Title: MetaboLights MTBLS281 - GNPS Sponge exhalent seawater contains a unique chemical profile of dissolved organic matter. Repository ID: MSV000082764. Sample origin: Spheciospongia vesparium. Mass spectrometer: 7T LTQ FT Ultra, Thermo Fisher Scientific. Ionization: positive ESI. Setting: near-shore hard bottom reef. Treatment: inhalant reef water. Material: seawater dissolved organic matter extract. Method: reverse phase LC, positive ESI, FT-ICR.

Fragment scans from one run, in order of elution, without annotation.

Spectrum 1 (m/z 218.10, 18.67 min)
INTENSE	168.021 185.925 200.033
MODERATE	126.037 138.063 174.988 175.932 176.949 190.132 201.117
FAINT	131.031 135.069 144.070 158.083 161.097 162.009 171.063 172.144 182.044 197.004 203.206 204.136

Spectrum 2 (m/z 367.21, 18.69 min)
INTENSE	349.111 352.185
MODERATE	307.109 321.094 322.150 331.206 337.101 348.280 350.143 353.239
FAINT	177.008 240.031 243.128 269.127 275.119 292.286 293.137 303.189 304.220 311.296 323.055 351.217

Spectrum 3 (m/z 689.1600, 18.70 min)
INTENSE	671.030
MODERATE	355.387 491.229 532.474 543.268 589.476 608.306 625.042 635.148 644.243 645.394 655.223 670.034 671.717
FAINT	389.266 396.803 409.104 479.130 548.507 561.554 601.347 610.884

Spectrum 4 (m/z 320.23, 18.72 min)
INTENSE	284.101 302.133
MODERATE	198.208 242.116 266.207 274.166
FAINT	131.851 135.140 136.051 148.079 157.975 174.083 182.067 184.185 190.124 210.082 214.185 224.177 226.109 228.078 255.993 303.015

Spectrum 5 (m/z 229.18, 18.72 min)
INTENSE	210.974
MODERATE	183.071 187.092 201.115
FAINT	129.002 154.984 170.035 173.003 183.952 185.096 187.876 211.756 214.011 215.098

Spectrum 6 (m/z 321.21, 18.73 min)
INTENSE	303.130
MODERATE	257.060 259.231 275.238 285.107
FAINT	157.073 171.168 182.996 210.119 211.248 219.066 225.123 229.082 239.234 243.286 247.064 251.206 261.145 267.253 279.068 289.179 303.955

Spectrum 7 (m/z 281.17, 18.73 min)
INTENSE	263.072
MODERATE	221.033 235.121 253.096 264.145
FAINT	177.169 191.184 199.079 225.117 237.079 239.173 245.027 249.096 266.081

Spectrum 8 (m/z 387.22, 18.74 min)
INTENSE	369.157
MODERATE	131.107 273.162
FAINT	117.063 133.052 145.058 159.117 185.119 199.180 203.011 209.236 213.085 227.083 255.200 260.295 323.141 327.194 341.279 343.176 351.224 355.222 359.247

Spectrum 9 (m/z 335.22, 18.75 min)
INTENSE	317.110
MODERATE	275.164 289.233 299.120
FAINT	190.031 195.104 207.014 253.254 261.137 271.186 273.247 279.074 291.293 307.083 316.302 318.101

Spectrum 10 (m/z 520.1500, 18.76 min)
INTENSE	456.772 475.096 501.100 502.267 503.224
MODERATE	293.223 311.251 380.338 411.363 419.262 421.259 438.443 439.153 457.454 460.265 473.318 476.406 483.384 484.132
FAINT	330.154 441.289 453.203

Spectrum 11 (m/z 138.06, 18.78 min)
INTENSE	95.912
MODERATE	81.967 96.927 110.048 119.980 121.078 123.030
FAINT	69.024 83.077 94.067 110.999

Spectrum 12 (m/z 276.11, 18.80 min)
INTENSE	258.115
MODERATE	176.057 186.127 216.165 219.926 229.990 231.029 233.190 234.218 244.020 248.135 257.225 259.161
FAINT	177.018 198.165 202.187 206.099 214.087 217.235 218.077 232.114 261.187

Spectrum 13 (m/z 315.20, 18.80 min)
INTENSE	297.111
MODERATE	241.026 259.173 269.279 287.133 298.241
FAINT	135.116 185.061 199.211 201.119 211.183 213.070 227.109 229.207 237.153 251.223 254.984 257.255 261.150 271.961 273.138 283.234

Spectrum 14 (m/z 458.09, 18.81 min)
INTENSE	311.186 329.067 438.992 440.134
MODERATE	191.089 283.281 284.104 312.089 330.168 395.113 411.055 412.091 421.061 441.010
FAINT	204.984 209.110 273.167 285.174 293.225 301.250 413.266 414.088

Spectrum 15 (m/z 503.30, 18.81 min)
INTENSE	485.118
MODERATE	375.169 387.208 457.144 467.279
FAINT	283.248 329.338 357.312 379.283 403.436 415.240 420.874 422.517 423.333 429.321 430.093 443.140 447.003 449.347 459.411 465.409 475.187

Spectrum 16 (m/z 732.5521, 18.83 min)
INTENSE	604.164 604.948 610.054 688.136 713.972 714.498 715.100
MODERATE	302.150 357.116 392.259 435.119 441.213 488.564 508.153 514.004 546.157 597.202 633.812 635.175 668.969 684.181 695.950

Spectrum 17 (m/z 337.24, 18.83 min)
INTENSE	301.185 319.055
MODERATE	215.227 263.165 273.220 277.188 283.127 291.086
FAINT	172.937 209.258 221.090 235.240 240.976 255.311 275.132 287.123 292.095 293.142 294.166 294.856 309.034 320.292

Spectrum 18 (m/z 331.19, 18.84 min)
INTENSE	313.121
MODERATE	271.183 285.181 287.150 295.185
FAINT	201.123 203.016 225.197 231.187 233.196 239.175 245.218 253.097 257.137 259.076 267.283 269.120 273.212 275.169 286.352 303.224 314.082

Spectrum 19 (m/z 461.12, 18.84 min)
INTENSE	442.268 443.234
MODERATE	315.069 333.082 334.037 415.121 425.152
FAINT	293.157 345.090 380.339 387.230 388.287 397.258 399.081 405.327 407.444 414.212 416.252 417.085 424.145 433.160 441.706

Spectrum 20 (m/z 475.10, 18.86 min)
INTENSE	456.117 457.157
MODERATE	348.210 429.066 430.062 439.233
FAINT	311.161 328.073 329.105 346.236 347.131 374.349 375.029 391.253 393.147 411.006 415.101 421.232 428.262 431.315 438.110 458.224

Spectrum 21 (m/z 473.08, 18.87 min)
INTENSE	437.100 455.045
MODERATE	276.990 314.957 327.023 427.109 454.081
FAINT	279.235 291.113 297.024 345.131 346.141 363.097 367.210 384.849 408.424 409.235 412.970 419.103 425.066 428.142 436.114

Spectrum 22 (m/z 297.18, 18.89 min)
INTENSE	251.078 279.123
MODERATE	159.128 171.190 197.140 209.135 237.062 241.077 253.161 255.107 261.128 269.126
FAINT	119.071 133.177 145.141 157.146 169.181 184.999 191.012 195.092 211.121 217.034

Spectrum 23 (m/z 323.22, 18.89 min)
INTENSE	305.075
MODERATE	277.209 287.161
FAINT	181.080 197.072 203.110 212.979 230.989 243.237 259.080 261.304 263.169 267.037 268.295 278.164 278.880 280.987 290.787 293.120 295.124 305.991

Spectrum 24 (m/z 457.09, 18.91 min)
INTENSE	329.192 439.083
MODERATE	283.127 311.151 393.205 411.086 413.146 421.071 438.186
FAINT	191.049 301.062 315.177 330.116 349.152 357.233 395.117 397.160 399.145 410.154 412.303 420.110 429.067

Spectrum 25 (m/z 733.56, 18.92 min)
INTENSE	604.911 687.367 689.159 697.102 714.921 715.460
MODERATE	341.266 389.848 432.721 502.217 543.204 548.032 549.751 564.731 606.161 619.443 659.924 673.061 675.515 676.746 695.436 716.156

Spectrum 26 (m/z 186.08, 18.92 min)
INTENSE	167.966
MODERATE	125.892 143.970
FAINT	59.958 98.134 126.925 129.878 137.967 139.893 141.955 155.972 158.106

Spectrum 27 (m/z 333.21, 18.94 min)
INTENSE	315.096
MODERATE	269.178 273.246 287.092 297.333
FAINT	201.178 205.176 213.091 215.126 231.002 233.171 241.250 251.142 253.088 255.209 259.202 271.313 279.268 288.156 289.271 301.253 316.286

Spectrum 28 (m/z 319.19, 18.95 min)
INTENSE	301.197
MODERATE	255.169 273.138 283.168
FAINT	135.040 181.074 183.172 189.238 195.094 197.021 209.067 211.152 213.218 223.140 227.103 239.209 241.090 245.153 259.103 265.137 275.207 291.161

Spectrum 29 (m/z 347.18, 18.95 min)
INTENSE	329.157
MODERATE	283.301 301.150 311.088
FAINT	177.102 209.015 219.069 226.987 229.180 231.181 243.246 247.000 249.116 285.110 287.063 289.293 293.201 303.207 305.144 315.140 319.132 328.199

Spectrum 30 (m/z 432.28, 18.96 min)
INTENSE	387.082 414.157
MODERATE	369.076 386.043 389.837 396.071 413.243 415.065
FAINT	241.213 252.234 262.301 296.076 345.271 348.667 351.208 370.875 372.065 373.255 375.290 388.243 391.239 404.017

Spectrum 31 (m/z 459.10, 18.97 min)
INTENSE	441.127
MODERATE	331.144 395.170 413.070 414.184 415.156 423.231 440.209
FAINT	210.927 237.107 243.168 249.096 301.081 313.124 332.230 341.259 397.066 399.225 405.421 422.159 427.237 442.147

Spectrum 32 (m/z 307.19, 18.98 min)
INTENSE	289.093
MODERATE	247.117 261.039 271.068
FAINT	151.074 155.043 191.023 205.164 219.128 221.032 229.081 243.047 249.010 250.973 253.241 259.170 263.237 265.136 275.208 279.135 288.313 290.035

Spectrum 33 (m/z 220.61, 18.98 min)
INTENSE	202.061 203.128
MODERATE	149.096 150.074 159.933 161.136 173.954 174.992 176.161 177.094 178.147 179.131 192.186 193.120 204.224
FAINT	137.103 147.027 158.966 164.031 185.057 205.106 206.187

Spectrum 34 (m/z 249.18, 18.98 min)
INTENSE	231.109
MODERATE	189.102 203.199 207.116 217.173
FAINT	146.915 149.152 153.092 160.894 167.157 175.159 179.079 187.094 193.047 204.157 213.172 221.080 232.155

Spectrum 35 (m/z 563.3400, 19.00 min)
INTENSE	545.176
MODERATE	419.270 420.278 491.193 499.175 505.421 517.150 519.179 527.177 544.574 546.092
FAINT	352.056 375.279 399.286 403.427 406.329 441.532 461.227 475.359 485.370 507.050 518.509

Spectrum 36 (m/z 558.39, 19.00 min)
INTENSE	540.190 541.180
MODERATE	171.116 430.317 431.262 497.157 513.134 515.206 521.985
FAINT	221.249 302.875 459.425 467.667 476.975 477.537 495.219 496.350 500.943 514.204 522.868 525.938 526.965

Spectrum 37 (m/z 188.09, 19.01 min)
INTENSE	125.971 170.034
MODERATE	128.124 141.991 146.034 160.080
FAINT	84.930 96.029 109.963 111.042 112.089 114.036 129.104 130.118 143.870 144.973 146.982 151.855

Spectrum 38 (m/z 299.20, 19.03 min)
INTENSE	144.993 281.094
MODERATE	147.088 211.128 239.148 253.093 263.086
FAINT	119.051 161.016 171.172 193.123 197.144 199.005 221.053 229.206 240.079 255.073 255.918 257.137 271.231 282.111 284.213

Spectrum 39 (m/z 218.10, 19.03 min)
INTENSE	125.934 167.995 185.922 200.004 218.097
MODERATE	176.018 176.986 190.077 203.233
FAINT	131.098 138.103 140.032 148.082 154.158 158.050 159.058 161.131 170.176 171.093 172.172 174.116 200.924

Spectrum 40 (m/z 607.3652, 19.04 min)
INTENSE	463.250 589.077
MODERATE	464.119 479.125 562.035 563.178 571.081 589.876
FAINT	210.891 215.259 319.082 383.101 419.243 420.453 421.078 457.067 462.287 507.008 535.482 549.437 562.567 572.479

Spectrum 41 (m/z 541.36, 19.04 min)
INTENSE	523.212
MODERATE	171.134 315.081 413.399 479.478 497.136 505.097 506.371 524.098
FAINT	213.139 347.176 395.140 397.308 411.904 414.190 418.276 437.982 442.949 481.784 486.845 495.253 509.161

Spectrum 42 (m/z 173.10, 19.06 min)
INTENSE	94.911 145.001
MODERATE	129.006 131.023 131.887 143.054 154.999
FAINT	66.896 158.000

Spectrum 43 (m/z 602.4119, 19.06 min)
INTENSE	584.193 585.124
MODERATE	171.130 566.995
FAINT	241.220 303.099 388.310 447.049 455.950 474.390 475.306 487.176 523.154 528.405 539.238 541.283 544.750 548.949 557.180 566.169 570.145 573.959

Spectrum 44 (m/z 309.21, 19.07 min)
INTENSE	291.086
MODERATE	263.057 273.161
FAINT	195.043 229.082 230.936 233.051 235.020 245.132 247.120 249.098 251.268 253.267 265.149 267.111 274.128 277.068 280.958 292.110

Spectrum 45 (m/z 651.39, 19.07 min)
INTENSE	651.387
MODERATE	507.303 633.253
FAINT	389.152 425.236 459.120 463.321 514.962 523.055 536.132 553.393 563.339 569.372 573.916 577.306 605.409 606.088 607.232 609.339 615.101 615.852 634.088

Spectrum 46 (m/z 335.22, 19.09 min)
INTENSE	317.085
MODERATE	275.244 289.237 299.155
FAINT	175.129 178.912 207.136 249.048 261.206 263.260 271.169 273.210 277.143 278.964 291.245 292.187 303.320 307.270 316.099 318.041

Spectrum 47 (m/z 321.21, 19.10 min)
INTENSE	303.134
MODERATE	257.062 275.050 285.042
FAINT	151.009 174.956 176.875 217.055 218.944 223.158 233.028 235.186 243.144 247.022 261.085 263.126 267.209 277.031 279.072 293.216 304.063 321.211

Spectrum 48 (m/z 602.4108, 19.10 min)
INTENSE	585.026 585.641 586.277
MODERATE	171.182 438.873 457.062 475.179 479.068 557.335 559.279 567.036
FAINT	387.203 415.119 440.248 459.251 462.961 485.955 499.239 511.130 532.422 541.142 543.509

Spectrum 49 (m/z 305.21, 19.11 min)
INTENSE	287.072
MODERATE	245.271 259.105 269.132
FAINT	163.076 173.099 187.158 205.106 207.115 227.084 231.038 233.231 243.228 247.136 249.041 260.057 261.152 263.177 273.215 275.083 277.020 288.075

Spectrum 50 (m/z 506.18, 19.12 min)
INTENSE	442.786 460.979 488.168
MODERATE	337.197 425.039 426.932 460.386 470.167 489.232
FAINT	297.007 315.054 339.370 378.254 421.437 435.380 441.850 443.433 444.344 457.820 463.195 470.983 487.221

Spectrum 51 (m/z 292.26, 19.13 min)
INTENSE	219.127 274.087
MODERATE	220.064 264.131 275.077
FAINT	153.837 166.096 204.231 207.004 222.005 230.050 232.109 233.139 247.060 248.108 249.006 250.285 256.200 257.092 260.115 265.083 276.917

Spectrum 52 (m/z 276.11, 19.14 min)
INTENSE	258.043
MODERATE	230.065 231.170 243.961 248.034 259.213
FAINT	136.099 138.055 163.027 168.020 177.162 205.108 206.216 213.081 214.129 215.241 216.118 216.822 220.178 231.970 234.080 240.178

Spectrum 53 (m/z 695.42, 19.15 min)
INTENSE	551.384 677.216 678.230
MODERATE	463.459 505.494 507.445 577.103 585.369 607.571 617.597 632.240 650.072 657.145 658.878
FAINT	254.159 304.923 401.283 441.257 518.135 599.739 631.509 651.481

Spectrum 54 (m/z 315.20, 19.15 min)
INTENSE	269.171 297.038
MODERATE	231.139 241.207 255.102 279.270
FAINT	161.028 185.189 199.181 201.180 211.061 213.169 223.127 227.225 237.225 251.048 257.127 259.057 271.123 273.205 287.070 298.110

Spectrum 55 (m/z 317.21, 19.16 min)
INTENSE	299.121
MODERATE	189.078 257.129 271.084 281.186
FAINT	147.157 171.183 175.169 191.192 193.144 196.991 199.061 203.132 211.207 243.049 253.073 255.249 259.319 260.974 273.194 275.051 289.115

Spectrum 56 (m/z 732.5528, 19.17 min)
INTENSE	652.469 695.780 696.445 713.978
MODERATE	396.324 463.533 510.116 515.205 529.418 541.303 543.243 544.578 557.404 565.545 568.188 586.655 600.574 644.555 670.258 675.654 714.703 715.306

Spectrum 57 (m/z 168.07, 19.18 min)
INTENSE	125.977 149.895
MODERATE	107.856 109.028 123.858 137.987 139.915 151.004
FAINT	67.930 97.899 121.878 123.095 124.970 159.142

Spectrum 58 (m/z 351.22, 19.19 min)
INTENSE	333.093
MODERATE	305.154 315.171 334.156
FAINT	152.977 155.016 206.981 235.199 248.980 271.308 275.064 286.992 288.350 289.276 291.233 292.984 297.254 305.991 307.052 309.092 319.104 323.302

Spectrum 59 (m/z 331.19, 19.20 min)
INTENSE	313.086
MODERATE	285.145 287.099
FAINT	199.008 203.119 207.050 209.009 231.062 232.874 239.039 243.137 249.157 257.041 259.062 267.147 271.025 272.159 273.101 289.184 295.145 299.279 303.084

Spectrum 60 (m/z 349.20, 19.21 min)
INTENSE	331.063
MODERATE	289.138 303.060 313.121
FAINT	165.154 215.021 221.987 239.187 241.198 257.091 277.154 285.133 304.142 305.170 306.945 317.016 321.123 330.391 332.294

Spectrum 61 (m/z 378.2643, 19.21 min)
INTENSE	315.172 333.108 360.218
MODERATE	181.080 231.110 249.085 319.123 332.161 334.349 336.071 341.337 359.315 361.165
FAINT	259.168 269.123 279.046 289.063 296.060 318.299 335.141 343.411 357.987

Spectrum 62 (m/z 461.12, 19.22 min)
INTENSE	442.111 443.124
MODERATE	293.065 314.991 333.207 334.094 397.143 415.303 416.226 424.212 425.133
FAINT	241.129 276.855 283.947 285.102 297.146 368.789 399.130 401.165 406.974 417.027 433.135

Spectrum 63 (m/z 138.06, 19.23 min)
INTENSE	95.900 119.859
MODERATE	109.961 120.965
FAINT	68.942 80.956 81.978 111.032 116.953
